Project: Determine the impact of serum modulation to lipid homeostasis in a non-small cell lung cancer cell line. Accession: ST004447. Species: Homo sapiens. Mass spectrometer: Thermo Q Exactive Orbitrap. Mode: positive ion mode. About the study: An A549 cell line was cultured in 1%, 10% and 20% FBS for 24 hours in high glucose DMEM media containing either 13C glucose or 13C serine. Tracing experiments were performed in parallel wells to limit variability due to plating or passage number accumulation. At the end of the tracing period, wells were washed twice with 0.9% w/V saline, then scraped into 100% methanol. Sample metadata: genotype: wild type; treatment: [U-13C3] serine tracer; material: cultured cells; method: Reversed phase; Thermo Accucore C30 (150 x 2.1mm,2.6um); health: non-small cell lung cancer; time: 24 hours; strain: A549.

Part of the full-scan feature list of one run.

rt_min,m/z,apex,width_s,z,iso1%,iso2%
2.24,385.183,5.6e5,23,-,-,-
2.24,395.204,5.2e5,20,-,-,-
2.24,388.232,4.7e5,29,-,-,-
2.24,453.209,3.3e5,21,-,-,-
2.24,329.157,2.7e5,21,-,-,-
2.24,265.111,2.6e5,29,-,-,-
2.24,302.159,2.5e5,26,-,-,-
2.24,372.201,2.3e5,26,-,-,-
2.24,402.212,2.0e5,28,-,-,-
2.24,363.141,1.9e5,19,-,-,-
2.24,408.222,1.8e5,38,-,-,-
2.24,210.050,1.8e5,19,-,-,-
2.24,388.196,1.7e5,28,-,-,-
2.24,305.135,1.7e5,19,-,-,-
2.24,465.209,1.5e5,22,-,-,-
2.24,527.282,1.1e5,23,-,-,-
2.25,439.230,5.1e5,24,-,-,-
2.25,365.157,5.0e5,20,-,-,-
2.25,409.183,4.1e5,21,-,-,-
2.25,273.167,3.4e5,21,-,-,-
2.25,299.146,3.3e5,18,-,-,-
2.25,299.110,2.5e5,20,-,-,-
2.25,279.159,2.2e5,48,-,-,-
2.25,427.193,2.2e5,22,-,-,-
2.25,439.193,2.2e5,21,-,-,-
2.25,367.115,1.8e5,24,-,-,-
2.25,393.151,1.7e5,19,-,-,-
2.25,313.125,1.7e5,18,-,-,-
2.25,405.188,1.7e5,18,-,-,-
2.25,425.178,1.7e5,22,-,-,-
2.25,356.206,1.4e5,27,-,-,-
2.25,237.109,1.4e5,22,-,-,-
2.25,499.287,1.4e5,25,-,-,-
2.25,415.193,1.4e5,20,-,-,-
2.25,541.298,1.3e5,21,-,-,-
2.25,267.156,1.3e5,18,-,-,-
2.25,541.262,1.2e5,16,-,-,-
2.25,463.230,1.2e5,18,-,-,-
2.25,495.220,1.1e5,5,-,-,-
2.25,459.256,1.1e5,7,-,-,-
2.25,523.251,1.0e5,11,-,-,-
2.25,226.951,9.9e4,7,-,-,-
2.25,297.094,9.8e4,12,-,-,-
2.25,527.246,9.5e4,10,-,-,-
2.26,441.209,4.7e5,23,-,-,-
2.26,457.240,3.5e5,23,-,-,-
2.26,321.167,3.5e5,19,-,-,-
2.26,451.230,2.6e5,21,-,-,-
2.26,322.186,2.4e5,29,-,-,-
2.26,239.127,2.3e5,21,-,-,-
2.26,379.209,2.1e5,24,-,-,-
2.26,315.180,2.1e5,28,-,-,-
2.26,400.232,2.0e5,27,-,-,-
2.26,511.251,2.0e5,23,-,-,-
2.26,239.089,1.8e5,20,-,-,-
2.26,490.264,1.8e5,31,-,-,-
2.26,555.277,1.5e5,24,-,-,-
2.26,457.204,1.5e5,22,-,-,-
2.26,471.219,1.5e5,17,-,-,-
2.26,403.172,1.4e5,24,-,-,-
2.26,509.271,1.3e5,11,-,-,-
2.26,485.235,1.2e5,13,-,-,-
2.26,423.162,1.2e5,14,-,-,-
2.26,557.293,1.1e5,12,-,-,-
2.26,501.267,1.1e5,20,-,-,-
2.26,393.131,1.1e5,18,-,-,-
2.26,333.130,1.0e5,4,-,-,-
2.27,383.204,7.6e5,23,1,16,-
2.27,348.201,7.1e5,27,1,15,-
2.27,397.183,7.0e5,21,1,17,-
2.27,295.151,6.9e5,20,-,-,-
2.27,392.227,6.6e5,32,-,-,-
2.27,351.177,6.5e5,22,-,-,-
2.27,355.172,6.5e5,21,-,-,-
2.27,339.178,6.1e5,20,-,-,-
2.27,365.193,5.5e5,23,-,-,-
2.27,374.217,5.4e5,29,-,-,-
2.27,411.199,5.3e5,22,-,-,-
2.27,327.178,5.0e5,23,-,-,-
2.27,293.135,4.8e5,20,-,-,-
2.27,281.135,4.7e5,19,-,-,-
2.27,321.130,4.7e5,18,-,-,-
2.27,288.180,4.4e5,27,-,-,-
2.27,423.198,4.4e5,22,-,-,-
2.27,353.193,4.3e5,22,-,-,-
2.27,393.188,4.0e5,18,-,-,-
2.27,437.214,3.9e5,23,-,-,-
2.27,307.151,3.8e5,19,-,-,-
2.27,357.188,3.8e5,22,-,-,-
2.27,349.162,3.4e5,21,-,-,-
2.27,483.256,3.3e5,24,-,-,-
2.27,344.206,3.2e5,32,-,-,-
2.27,376.196,2.9e5,27,-,-,-
2.27,490.301,2.9e5,40,-,-,-
2.27,286.164,2.8e5,23,-,-,-
2.27,251.125,2.6e5,21,-,-,-
2.27,467.225,2.5e5,21,-,-,-
2.27,421.219,2.4e5,24,-,-,-
2.27,416.227,2.4e5,28,-,-,-
2.27,435.198,2.2e5,21,-,-,-
2.27,453.245,2.1e5,21,-,-,-
2.27,411.141,2.1e5,25,-,-,-
2.27,337.104,2.0e5,25,-,-,-
2.27,343.210,1.9e5,37,-,-,-
2.27,460.253,1.9e5,28,-,-,-
2.27,421.183,1.9e5,21,-,-,-
2.27,309.110,1.9e5,27,-,-,-
2.27,353.099,1.5e5,22,-,-,-
2.27,288.144,1.5e5,25,-,-,-
2.27,269.078,1.4e5,24,-,-,-
2.27,464.249,1.4e5,31,-,-,-
2.27,328.175,1.2e5,21,-,-,-
2.27,265.141,1.2e5,19,-,-,-
2.27,476.248,1.1e5,23,-,-,-
2.27,535.215,1.1e5,13,-,-,-
2.27,661.246,1.1e5,20,-,-,-
2.27,310.134,9.9e4,13,-,-,-
2.28,320.206,7.4e5,32,-,-,-
2.28,304.175,6.0e5,26,-,-,-
2.28,309.167,5.2e5,22,-,-,-
2.28,379.172,5.1e5,22,-,-,-
2.28,448.254,4.9e5,31,-,-,-
2.28,409.219,4.4e5,22,-,-,-
2.28,427.230,3.3e5,24,-,-,-
2.28,367.209,3.3e5,26,-,-,-
2.28,407.204,3.2e5,22,-,-,-
2.28,441.245,3.2e5,25,-,-,-
2.28,341.195,3.1e5,28,-,-,-
2.28,325.105,3.0e5,25,-,-,-
2.28,257.138,2.4e5,28,-,-,-
2.28,495.256,2.3e5,19,-,-,-
2.28,351.120,2.1e5,22,-,-,-
2.28,497.271,2.1e5,22,-,-,-
2.28,358.186,2.0e5,22,-,-,-
2.28,446.238,2.0e5,29,-,-,-
2.28,253.141,1.9e5,18,-,-,-
2.28,301.164,1.7e5,29,-,-,-
2.28,329.195,1.7e5,35,-,-,-
2.28,335.189,1.6e5,26,-,-,-
2.28,449.214,1.6e5,20,-,-,-
2.28,256.154,1.5e5,26,-,-,-
2.28,221.117,1.5e5,27,-,-,-
2.28,485.272,1.4e5,27,-,-,-
2.28,483.220,1.3e5,21,-,-,-
2.28,333.167,1.3e5,5,-,-,-
2.28,225.112,1.2e5,15,-,-,-
2.28,323.089,1.2e5,13,-,-,-
2.28,553.298,1.1e5,8,-,-,-
2.29,306.191,3.5e5,28,-,-,-
2.29,430.243,2.9e5,31,-,-,-
2.29,316.211,2.9e5,31,-,-,-
2.29,258.169,2.7e5,23,-,-,-
2.29,227.128,2.1e5,29,-,-,-
2.29,497.235,2.0e5,25,-,-,-
2.29,377.193,1.9e5,22,-,-,-
2.29,314.196,1.9e5,28,-,-,-
2.29,471.256,1.6e5,26,-,-,-
2.29,344.170,1.4e5,25,-,-,-
2.29,342.191,1.4e5,28,-,-,-
2.29,429.152,1.4e5,19,-,-,-
2.29,259.154,1.2e5,28,-,-,-
2.29,294.191,1.2e5,24,-,-,-
2.29,522.291,1.2e5,33,-,-,-
2.29,263.125,1.2e5,12,-,-,-
2.29,405.224,1.1e5,12,-,-,-
2.29,389.157,9.8e4,5,-,-,-
2.30,399.198,7.2e5,22,-,-,-
2.30,283.151,1.7e5,12,-,-,-
2.30,211.133,1.5e5,31,-,-,-
2.30,229.143,1.2e5,29,-,-,-
2.30,237.148,1.2e5,30,-,-,-
2.30,205.097,1.0e5,14,-,-,-
2.30,404.227,4.4e5,31,-,-,-
2.30,276.180,4.1e5,26,-,-,-
2.30,363.177,3.8e5,20,-,-,-
2.30,295.094,3.5e5,22,-,-,-
2.30,397.220,3.3e5,23,-,-,-
2.30,462.269,3.2e5,32,-,-,-
2.30,506.296,2.6e5,33,-,-,-
2.30,385.220,2.4e5,25,-,-,-
2.30,513.266,2.2e5,22,-,-,-
2.30,323.184,2.2e5,27,-,-,-
2.30,283.094,2.1e5,23,-,-,-
2.30,420.222,2.1e5,28,-,-,-
2.30,255.123,1.9e5,26,-,-,-
2.30,243.123,1.7e5,26,-,-,-
2.30,467.261,1.6e5,27,-,-,-
2.30,479.225,1.5e5,16,-,-,-
2.30,349.199,1.4e5,24,-,-,-
2.30,417.188,1.4e5,26,-,-,-
2.30,391.209,1.3e5,21,-,-,-
2.30,374.180,1.3e5,25,-,-,-
2.30,419.203,1.2e5,25,-,-,-
2.30,370.222,1.2e5,28,-,-,-
2.30,273.133,1.1e5,18,-,-,-
2.30,466.264,1.1e5,31,-,-,-
2.30,423.141,1.1e5,19,-,-,-
2.30,486.269,1.0e5,9,-,-,-
2.30,536.306,1.0e5,4,-,-,-
2.30,225.148,9.2e4,25,-,-,-
2.31,432.259,6.8e5,33,1,19,-
2.31,302.196,6.3e5,29,-,-,-
2.31,383.167,6.1e5,24,-,-,-
2.31,455.225,4.4e5,23,-,-,-
2.31,434.238,3.5e5,35,-,-,-
2.31,296.066,3.4e5,21,-,-,-
2.31,313.104,3.2e5,24,-,-,-
2.31,334.222,3.1e5,34,-,-,-
2.31,443.225,2.7e5,22,-,-,-
2.31,380.227,2.7e5,28,-,-,-
2.31,499.251,2.5e5,23,-,-,-
2.31,285.169,2.3e5,30,-,-,-
2.31,311.184,2.3e5,38,-,-,-
2.31,401.214,2.1e5,23,-,-,-
2.31,364.196,2.0e5,31,-,-,-
2.31,323.125,1.9e5,24,-,-,-
2.31,414.248,1.8e5,32,-,-,-
2.31,478.264,1.8e5,31,-,-,-
2.31,299.089,1.7e5,24,-,-,-
2.31,387.199,1.7e5,26,-,-,-
2.31,432.222,1.7e5,28,-,-,-
2.31,406.207,1.6e5,26,-,-,-
2.31,504.280,1.6e5,34,-,-,-
2.31,345.131,1.6e5,34,-,-,-
2.31,377.236,1.5e5,26,-,-,-
2.31,493.240,1.3e5,26,-,-,-
2.31,287.149,1.3e5,25,-,-,-
2.31,479.260,1.3e5,19,-,-,-
2.31,431.167,1.3e5,30,-,-,-
2.31,469.204,1.3e5,18,-,-,-
2.31,443.262,1.2e5,23,-,-,-
2.31,481.277,1.2e5,22,-,-,-
2.32,590.228,5.7e5,32,-,-,-
2.32,369.131,4.6e5,25,-,-,-
2.32,358.222,4.2e5,31,-,-,-
2.32,413.214,3.7e5,25,-,-,-
2.32,416.264,3.3e5,35,-,-,-
2.32,355.151,2.8e5,28,-,-,-
2.32,446.274,2.8e5,39,-,-,-
2.32,411.235,1.9e5,25,-,-,-
2.32,355.210,1.7e5,34,-,-,-
2.32,455.261,1.5e5,25,-,-,-
2.32,399.236,1.4e5,31,-,-,-
2.32,235.133,1.3e5,28,-,-,-
2.32,562.322,1.3e5,30,-,-,-
2.32,351.215,1.3e5,29,-,-,-
2.32,358.134,1.2e5,25,-,-,-
2.32,515.282,1.1e5,5,-,-,-
2.33,353.136,4.3e5,24,-,-,-
2.33,300.180,2.9e5,28,-,-,-
2.33,481.240,2.6e5,24,-,-,-
2.33,271.154,2.5e5,24,-,-,-
2.33,283.153,2.5e5,15,-,-,-
2.33,469.240,2.4e5,22,-,-,-
2.33,444.259,2.0e5,34,-,-,-
2.33,539.282,1.5e5,27,-,-,-
2.33,525.266,1.3e5,19,-,-,-
2.33,225.112,1.3e5,16,-,-,-
2.33,342.103,1.1e5,23,-,-,-
2.33,467.168,1.0e5,8,-,-,-
2.33,421.162,9.7e4,15,-,-,-
2.34,341.136,5.9e5,27,-,-,-
2.34,406.243,4.5e5,46,-,-,-
2.34,315.120,2.4e5,25,-,-,-
2.34,381.131,2.4e5,24,-,-,-
2.34,299.185,2.0e5,33,-,-,-
2.34,372.238,1.9e5,33,-,-,-
2.34,430.279,1.6e5,46,-,-,-
2.34,337.141,1.5e5,25,-,-,-
2.34,502.300,1.4e5,37,-,-,-
2.34,342.227,1.4e5,32,-,-,-
2.34,385.125,1.4e5,20,-,-,-
2.34,494.295,1.2e5,39,-,-,-
2.34,516.316,1.2e5,50,-,-,-
2.34,345.190,1.1e5,24,-,-,-
2.34,548.343,1.1e5,37,-,-,-
2.34,450.233,1.0e5,22,-,-,-
2.35,355.115,5.8e5,25,-,-,-
2.35,371.146,3.6e5,28,-,-,-
2.35,367.151,3.5e5,27,-,-,-
2.35,395.146,2.8e5,25,-,-,-
2.35,371.204,2.6e5,25,-,-,-
2.35,359.146,2.6e5,24,-,-,-
2.35,423.235,2.5e5,25,-,-,-
2.35,311.125,2.3e5,27,-,-,-
2.35,335.183,1.9e5,25,-,-,-
2.35,615.403,1.8e5,26,-,-,-
2.35,223.133,1.8e5,27,-,-,-
2.35,425.251,1.6e5,30,-,-,-
2.35,472.290,1.6e5,42,-,-,-
2.35,481.219,1.4e5,30,-,-,-
2.35,443.167,1.2e5,15,-,-,-
2.35,571.251,9.5e4,30,-,-,-
2.36,397.162,5.8e5,29,1,21,-
2.36,418.243,5.3e5,36,-,-,-
2.36,401.157,4.6e5,29,-,-,-
2.36,413.157,4.5e5,28,-,-,-
2.36,434.274,4.0e5,41,-,-,-
2.36,427.172,3.0e5,30,-,-,-
2.36,343.115,2.9e5,28,-,-,-
2.36,453.188,2.6e5,27,-,-,-
2.36,469.183,2.3e5,28,-,-,-
2.36,297.109,2.2e5,22,-,-,-
2.36,488.285,2.0e5,39,-,-,-
2.36,422.238,2.0e5,31,-,-,-
2.36,465.245,1.8e5,23,-,-,-
2.36,209.117,1.8e5,28,-,-,-
2.36,483.199,1.7e5,30,-,-,-
2.36,474.306,1.6e5,52,-,-,-
2.36,381.225,1.6e5,27,-,-,-
2.36,518.296,1.5e5,32,-,-,-
2.36,520.311,1.5e5,47,-,-,-
2.36,478.301,1.5e5,45,-,-,-
2.36,387.178,1.4e5,23,-,-,-
2.36,397.126,1.4e5,25,-,-,-
2.36,281.175,1.3e5,29,-,-,-
2.36,249.148,1.2e5,29,-,-,-
2.36,289.164,1.2e5,29,-,-,-
2.36,418.207,1.1e5,5,-,-,-
2.36,407.146,1.1e5,16,-,-,-
2.36,260.185,1.1e5,32,-,-,-
2.36,441.152,1.1e5,11,-,-,-
2.36,352.233,1.0e5,25,-,-,-
2.36,564.338,1.0e5,30,-,-,-
2.37,420.259,5.3e5,39,-,-,-
2.37,390.248,4.5e5,38,-,-,-
2.37,457.183,3.7e5,30,-,-,-
2.37,394.243,3.4e5,33,-,-,-
2.37,350.217,3.1e5,36,-,-,-
2.37,413.120,2.9e5,38,-,-,-
2.37,425.157,2.4e5,25,-,-,-
2.37,304.211,2.4e5,31,-,-,-
2.37,283.153,2.3e5,5,-,-,-
2.37,452.249,2.3e5,36,-,-,-
2.37,241.143,2.3e5,28,-,-,-
2.37,474.269,1.9e5,34,-,-,-
2.37,293.172,1.9e5,19,-,-,-
2.37,250.177,1.8e5,29,-,-,-
2.37,473.178,1.7e5,33,-,-,-
2.37,458.274,1.6e5,39,-,-,-
2.37,365.136,1.6e5,28,-,-,-
2.37,532.311,1.5e5,46,-,-,-
2.37,329.136,1.5e5,27,-,-,-
2.37,527.225,1.5e5,28,-,-,-
2.37,408.259,1.4e5,39,-,-,-
2.37,393.224,1.4e5,25,-,-,-
2.37,459.199,1.3e5,30,-,-,-
2.37,285.109,1.3e5,27,-,-,-
2.37,428.264,1.3e5,29,-,-,-
2.37,347.225,1.2e5,27,-,-,-
2.37,534.291,9.2e4,6,-,-,-
2.38,327.120,4.5e5,25,-,-,-
2.38,439.173,2.6e5,29,-,-,-
2.38,255.159,2.3e5,33,-,-,-
2.38,473.214,1.7e5,29,-,-,-
2.38,253.143,1.6e5,24,-,-,-
2.38,301.104,1.6e5,25,-,-,-
2.38,337.199,1.4e5,30,-,-,-
2.38,504.316,1.2e5,48,-,-,-
2.38,253.180,1.1e5,35,-,-,-
2.38,469.219,1.1e5,26,-,-,-
2.38,513.246,9.8e4,26,-,-,-
2.39,385.162,4.2e5,30,-,-,-
2.39,450.269,3.8e5,39,-,-,-
2.39,297.169,2.7e5,28,-,-,-
2.39,379.151,2.0e5,30,-,-,-
2.39,343.151,1.6e5,28,-,-,-
2.39,437.157,1.2e5,22,-,-,-
2.39,492.316,1.1e5,41,-,-,-
2.40,436.254,4.2e5,36,-,-,-
2.40,492.280,3.7e5,53,-,-,-
2.40,460.290,2.6e5,45,-,-,-
2.40,409.162,2.1e5,29,-,-,-
2.40,497.214,2.0e5,35,-,-,-
2.40,267.159,1.8e5,36,-,-,-
2.40,348.238,1.7e5,43,-,-,-
2.40,515.225,1.7e5,30,-,-,-
2.40,437.193,1.6e5,30,-,-,-
2.40,369.226,1.4e5,48,-,-,-
2.40,451.172,1.2e5,24,-,-,-
2.40,508.311,1.2e5,37,-,-,-
2.40,410.238,1.0e5,21,-,-,-
2.40,272.185,1.0e5,26,-,-,-
2.40,215.128,9.4e4,8,-,-,-
2.40,403.252,9.3e4,27,-,-,-
2.40,486.305,9.1e4,25,-,-,-
2.41,364.232,3.4e5,34,-,-,-
2.41,373.162,2.6e5,28,-,-,-
2.41,290.196,2.5e5,31,-,-,-
2.41,429.188,2.1e5,35,-,-,-
2.41,325.140,1.9e5,28,-,-,-
2.41,443.204,1.6e5,30,-,-,-
2.41,467.204,1.4e5,26,-,-,-
2.41,395.183,1.2e5,27,-,-,-
2.41,313.201,1.2e5,32,-,-,-
2.41,548.306,1.2e5,42,-,-,-
2.41,357.167,1.1e5,23,-,-,-
2.41,442.192,1.0e5,17,-,-,-
2.41,401.193,9.4e4,22,-,-,-
2.41,356.118,9.3e4,4,-,-,-
